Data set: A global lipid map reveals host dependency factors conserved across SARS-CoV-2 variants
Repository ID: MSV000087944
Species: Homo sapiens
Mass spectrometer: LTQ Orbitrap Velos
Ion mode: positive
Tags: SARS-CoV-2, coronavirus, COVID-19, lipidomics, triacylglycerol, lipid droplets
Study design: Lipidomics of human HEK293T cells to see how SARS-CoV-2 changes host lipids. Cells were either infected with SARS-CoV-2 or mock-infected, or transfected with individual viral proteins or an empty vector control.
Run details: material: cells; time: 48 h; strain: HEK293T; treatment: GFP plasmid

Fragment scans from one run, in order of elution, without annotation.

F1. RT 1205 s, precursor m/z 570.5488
| m/z | rel. int. |
|---|---|
| 121.0293 | 95 |
| 125.1672 | 53 |
| 135.1479 | 200 |
| 136.1488 | 36 |
| 137.1710 | 101 |
| 151.1938 | 49 |
| 225.2276 | 999 |
| 328.3530 | 213 |
| 330.3767 | 31 |
| 514.6080 | 57 |

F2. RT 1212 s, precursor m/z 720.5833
| m/z | rel. int. |
|---|---|
| 184.0742 | 999 |
| 185.0778 | 255 |
| 186.0786 | 106 |

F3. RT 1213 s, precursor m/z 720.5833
| m/z | rel. int. |
|---|---|
| 184.0173 | 999 |
| 185.0254 | 302 |
| 186.0397 | 123 |

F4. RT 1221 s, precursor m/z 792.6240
| m/z | rel. int. |
|---|---|
| 184.0365 | 230 |
| 605.5800 | 52 |
| 606.5937 | 101 |
| 607.5694 | 375 |
| 612.7374 | 37 |
| 651.5287 | 999 |
| 732.7209 | 66 |
| 733.6393 | 154 |
| 734.6448 | 611 |
| 774.7241 | 77 |

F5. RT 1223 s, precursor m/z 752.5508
| m/z | rel. int. |
|---|---|
| 364.2893 | 824 |
| 365.3283 | 999 |
| 366.3741 | 552 |
| 387.2912 | 294 |
| 388.3454 | 531 |
| 389.3573 | 358 |
| 390.3456 | 269 |
| 391.3120 | 376 |
| 392.3816 | 318 |
| 734.5943 | 719 |

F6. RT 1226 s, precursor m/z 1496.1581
| m/z | rel. int. |
|---|---|
| 734.5596 | 581 |
| 735.5924 | 874 |
| 736.5959 | 390 |
| 749.6545 | 123 |
| 760.5769 | 599 |
| 761.6238 | 999 |
| 762.6022 | 505 |
| 775.6590 | 143 |
| 776.6504 | 80 |
| 1437.1814 | 96 |

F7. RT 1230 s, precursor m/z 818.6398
| m/z | rel. int. |
|---|---|
| 184.0442 | 990 |
| 480.4175 | 35 |
| 578.4758 | 157 |
| 633.6719 | 71 |
| 677.6138 | 167 |
| 758.6445 | 56 |
| 760.5361 | 999 |
| 761.3309 | 32 |

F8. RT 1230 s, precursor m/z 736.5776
| m/z | rel. int. |
|---|---|
| 184.0534 | 29 |
| 184.0740 | 999 |
| 185.0776 | 270 |
| 186.0784 | 102 |

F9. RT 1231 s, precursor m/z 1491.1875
| m/z | rel. int. |
|---|---|
| 713.7274 | 22 |
| 730.7518 | 52 |
| 731.6331 | 497 |
| 745.5148 | 28 |
| 760.5601 | 831 |
| 774.6276 | 96 |
| 942.3373 | 33 |
| 943.6158 | 999 |
| 944.3767 | 20 |

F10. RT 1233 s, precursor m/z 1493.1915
| m/z | rel. int. |
|---|---|
| 731.6824 | 450 |
| 732.6693 | 620 |
| 733.6233 | 406 |
| 760.6898 | 514 |
| 761.6808 | 850 |
| 762.6617 | 449 |
| 775.7672 | 92 |
| 943.6636 | 585 |
| 944.7396 | 999 |
| 945.7679 | 762 |

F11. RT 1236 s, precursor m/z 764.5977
| m/z | rel. int. |
|---|---|
| 184.0741 | 999 |
| 185.0778 | 460 |
| 186.0786 | 456 |
| 187.0818 | 105 |

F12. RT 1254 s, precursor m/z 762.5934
| m/z | rel. int. |
|---|---|
| 184.0519 | 999 |
| 185.0689 | 235 |
| 186.0470 | 60 |
| 506.3322 | 27 |
| 718.6177 | 33 |
| 719.6138 | 37 |

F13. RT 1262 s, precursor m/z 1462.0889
| m/z | rel. int. |
|---|---|
| 603.5913 | 999 |
| 718.3243 | 123 |
| 743.3721 | 31 |
| 744.5714 | 487 |

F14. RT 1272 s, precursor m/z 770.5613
| m/z | rel. int. |
|---|---|
| 184.0395 | 219 |
| 627.5923 | 92 |
| 628.7150 | 216 |
| 629.6127 | 999 |
| 726.7554 | 21 |

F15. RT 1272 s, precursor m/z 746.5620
| m/z | rel. int. |
|---|---|
| 143.0573 | 25 |
| 184.0741 | 999 |
| 185.0776 | 112 |
| 186.0791 | 45 |
| 250.9433 | 20 |
| 265.2541 | 30 |
| 266.2573 | 43 |
| 603.5382 | 33 |
| 604.5369 | 68 |
| 605.5436 | 433 |

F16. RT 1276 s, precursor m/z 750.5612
| m/z | rel. int. |
|---|---|
| 146.9824 | 34 |
| 164.0092 | 21 |
| 184.0741 | 999 |
| 185.0778 | 245 |
| 186.0787 | 87 |
| 707.4982 | 29 |

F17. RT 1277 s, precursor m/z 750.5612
| m/z | rel. int. |
|---|---|
| 184.0610 | 999 |
| 185.0836 | 207 |
| 359.2823 | 74 |
| 364.3352 | 80 |
| 387.3984 | 62 |
| 392.3562 | 133 |
| 625.6345 | 112 |
| 626.7182 | 280 |
| 706.6307 | 225 |
| 707.5994 | 208 |

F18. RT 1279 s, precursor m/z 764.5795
| m/z | rel. int. |
|---|---|
| 184.0378 | 29 |
| 361.3521 | 25 |
| 378.2620 | 999 |
| 387.2843 | 498 |
| 404.3021 | 124 |
| 623.5601 | 25 |
| 746.5573 | 150 |

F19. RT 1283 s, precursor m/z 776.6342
| m/z | rel. int. |
|---|---|
| 184.0103 | 999 |
| 185.0429 | 242 |
| 186.1216 | 75 |
| 385.2376 | 88 |
| 392.2857 | 180 |
| 652.5923 | 52 |
| 732.5183 | 48 |
| 733.5995 | 65 |
| 758.6009 | 49 |

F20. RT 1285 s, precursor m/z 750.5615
| m/z | rel. int. |
|---|---|
| 184.0698 | 999 |
| 185.1199 | 353 |
| 364.3835 | 182 |
| 390.3100 | 122 |
| 392.3378 | 170 |
| 609.5759 | 100 |
| 626.6308 | 353 |
| 652.6570 | 156 |
| 663.4402 | 118 |
| 707.6106 | 229 |

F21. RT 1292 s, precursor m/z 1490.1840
| m/z | rel. int. |
|---|---|
| 720.6573 | 207 |
| 744.6426 | 848 |
| 745.6594 | 999 |
| 746.6683 | 736 |
| 758.6777 | 103 |
| 759.7230 | 121 |
| 760.6397 | 111 |
| 770.6530 | 155 |
| 927.8458 | 78 |
| 929.7487 | 56 |

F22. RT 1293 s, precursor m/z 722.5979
| m/z | rel. int. |
|---|---|
| 184.1064 | 999 |
| 185.1043 | 308 |
| 186.1115 | 115 |

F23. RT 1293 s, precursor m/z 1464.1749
| m/z | rel. int. |
|---|---|
| 719.9716 | 90 |
| 720.6022 | 999 |
| 734.6417 | 112 |
| 743.9200 | 68 |
| 744.6111 | 636 |
| 758.6067 | 137 |
| 903.6829 | 56 |
| 927.7191 | 76 |
| 1405.1426 | 41 |

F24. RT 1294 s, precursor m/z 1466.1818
| m/z | rel. int. |
|---|---|
| 720.6677 | 999 |
| 721.6769 | 707 |
| 722.6674 | 330 |
| 734.6223 | 133 |
| 744.6381 | 298 |
| 745.6932 | 504 |
| 746.6549 | 907 |
| 759.7178 | 104 |
| 760.6876 | 149 |
| 1407.2864 | 108 |

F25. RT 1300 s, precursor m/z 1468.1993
| m/z | rel. int. |
|---|---|
| 720.5896 | 513 |
| 721.6320 | 999 |
| 722.6821 | 424 |
| 735.7128 | 124 |
| 746.6630 | 660 |
| 747.6719 | 984 |
| 748.7379 | 546 |
| 761.6405 | 130 |
| 762.6487 | 115 |
| 904.6791 | 111 |

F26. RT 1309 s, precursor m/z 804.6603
| m/z | rel. int. |
|---|---|
| 292.3239 | 40 |
| 390.2816 | 999 |
| 415.3214 | 509 |
| 538.3875 | 23 |
| 663.5663 | 87 |
| 746.7050 | 27 |
| 786.6357 | 110 |

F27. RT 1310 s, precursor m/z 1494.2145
| m/z | rel. int. |
|---|---|
| 746.6051 | 641 |
| 747.6226 | 999 |
| 748.6349 | 477 |
| 760.5963 | 76 |
| 761.6083 | 125 |
| 762.6121 | 107 |
| 929.5588 | 55 |
| 930.6031 | 76 |
| 931.6464 | 57 |
| 1435.1984 | 49 |

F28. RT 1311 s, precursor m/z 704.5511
| m/z | rel. int. |
|---|---|
| 109.1017 | 61 |
| 184.0750 | 75 |
| 266.2853 | 110 |
| 267.2884 | 165 |
| 339.2902 | 519 |
| 340.2938 | 999 |
| 341.2970 | 547 |
| 364.2633 | 83 |
| 365.2665 | 128 |
| 366.2710 | 68 |

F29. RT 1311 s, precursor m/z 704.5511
| m/z | rel. int. |
|---|---|
| 339.2824 | 219 |
| 340.3257 | 345 |
| 341.2976 | 259 |
| 364.2422 | 737 |
| 365.2599 | 999 |
| 366.2469 | 631 |
| 390.2923 | 54 |
| 391.3166 | 87 |
| 392.2940 | 56 |
| 686.5533 | 443 |

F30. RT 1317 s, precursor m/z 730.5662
| m/z | rel. int. |
|---|---|
| 184.0739 | 224 |
| 293.3031 | 73 |
| 339.2908 | 693 |
| 340.2938 | 999 |
| 341.2967 | 698 |
| 390.2777 | 92 |
| 391.2818 | 130 |
| 392.2846 | 89 |
| 505.0646 | 35 |
| 712.5590 | 47 |
